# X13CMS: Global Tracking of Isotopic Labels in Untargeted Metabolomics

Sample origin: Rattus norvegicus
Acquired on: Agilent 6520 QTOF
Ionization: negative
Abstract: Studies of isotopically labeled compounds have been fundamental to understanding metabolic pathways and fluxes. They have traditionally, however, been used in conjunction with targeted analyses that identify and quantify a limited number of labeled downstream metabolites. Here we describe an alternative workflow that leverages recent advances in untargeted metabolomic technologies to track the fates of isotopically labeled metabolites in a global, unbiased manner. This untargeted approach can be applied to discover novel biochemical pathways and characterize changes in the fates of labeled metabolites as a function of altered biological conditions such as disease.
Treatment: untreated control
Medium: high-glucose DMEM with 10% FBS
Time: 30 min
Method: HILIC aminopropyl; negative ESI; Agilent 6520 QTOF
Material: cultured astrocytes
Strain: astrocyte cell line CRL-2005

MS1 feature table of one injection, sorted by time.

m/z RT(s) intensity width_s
1354.961 1018 2.5e3 22
1009.490 1018 2.5e3 22
263.068 1019 4.4e3 68
238.024 1019 3.0e3 29
1371.987 1019 2.8e3 14
1339.982 1019 2.6e3 48
1399.976 1019 2.6e3 23
1201.471 1019 2.5e3 21
1294.467 1019 2.4e3 15
898.003 1020 3.4e3 107
1363.962 1020 2.8e3 93
886.491 1020 2.5e3 15
617.024 1020 2.4e3 9
1272.964 1020 2.3e3 14
859.044 1020 2.2e3 10
1289.991 1021 3.0e3 12
1132.488 1021 2.3e3 10
1329.992 1021 2.9e3 18
1231.980 1021 2.7e3 13
1325.978 1021 2.6e3 41
1400.972 1021 2.5e3 13
944.018 1022 3.9e3 118
670.008 1022 3.5e3 53
1090.978 1022 3.4e3 129
591.044 1022 2.9e3 31
1269.959 1022 2.9e3 22
972.981 1022 2.7e3 9
781.022 1022 2.7e3 38
890.984 1022 2.6e3 10
1296.969 1022 2.5e3 13
1054.975 1022 2.5e3 6
1149.986 1022 2.5e3 13
967.480 1023 3.9e3 123
1225.496 1023 3.4e3 14
1488.966 1023 2.8e3 77
1486.952 1023 2.5e3 15
1255.970 1023 2.2e3 14
1172.985 1024 3.5e3 140
1045.001 1024 2.7e3 6
1218.969 1024 2.6e3 11
1306.479 1024 2.5e3 13
844.475 1025 3.4e3 96
1284.470 1025 2.2e3 10
1008.481 1026 3.9e3 142
125.011 1026 3.3e3 33
1377.987 1026 2.9e3 116
915.980 1026 2.8e3 14
506.008 1026 2.5e3 18
885.477 1027 3.6e3 108
940.019 1027 3.2e3 20
997.998 1027 2.9e3 30
1330.970 1027 2.7e3 13
808.964 1027 2.7e3 8
1248.975 1027 2.4e3 8
1231.965 1027 2.3e3 8
1453.960 1027 2.3e3 8
862.021 1028 5.6e3 132
1212.978 1028 4.4e3 143
896.491 1028 4.4e3 163
926.478 1028 3.7e3 112
745.012 1028 2.6e3 11
1441.960 1028 2.5e3 14
698.022 1029 1.0e4 78
1201.457 1029 2.7e3 60
1107.973 1029 2.6e3 9
972.964 1029 2.5e3 9
1378.964 1029 2.4e3 25
1119.468 1029 2.3e3 15
780.023 1030 9.7e3 84
1283.958 1030 3.0e3 33
1026.003 1030 2.9e3 21
263.064 1031 3.7e3 13
803.988 1031 3.4e3 38
1365.948 1031 3.0e3 82
1469.961 1031 2.5e3 14
1440.952 1031 2.5e3 21
1298.949 1031 2.4e3 8
1252.974 1032 4.5e3 153
1088.975 1032 4.4e3 151
281.247 1032 2.6e3 15
1476.944 1032 2.6e3 19
1407.965 1032 2.4e3 15
370.014 1033 9.9e3 60
1445.942 1033 2.7e3 29
1324.440 1033 2.5e3 9
534.019 1034 1.0e4 70
938.993 1034 8.4e3 181
1089.976 1034 5.3e3 159
885.977 1034 4.2e3 115
897.980 1034 3.4e3 38
1300.963 1034 3.2e3 28
1247.990 1034 3.1e3 15
991.503 1034 2.9e3 16
1310.945 1034 2.5e3 12
1435.938 1034 2.5e3 27
695.046 1034 2.5e3 6
1499.939 1034 2.5e3 28
452.016 1035 1.0e4 69
1047.979 1035 5.0e3 162
1171.979 1035 4.8e3 158
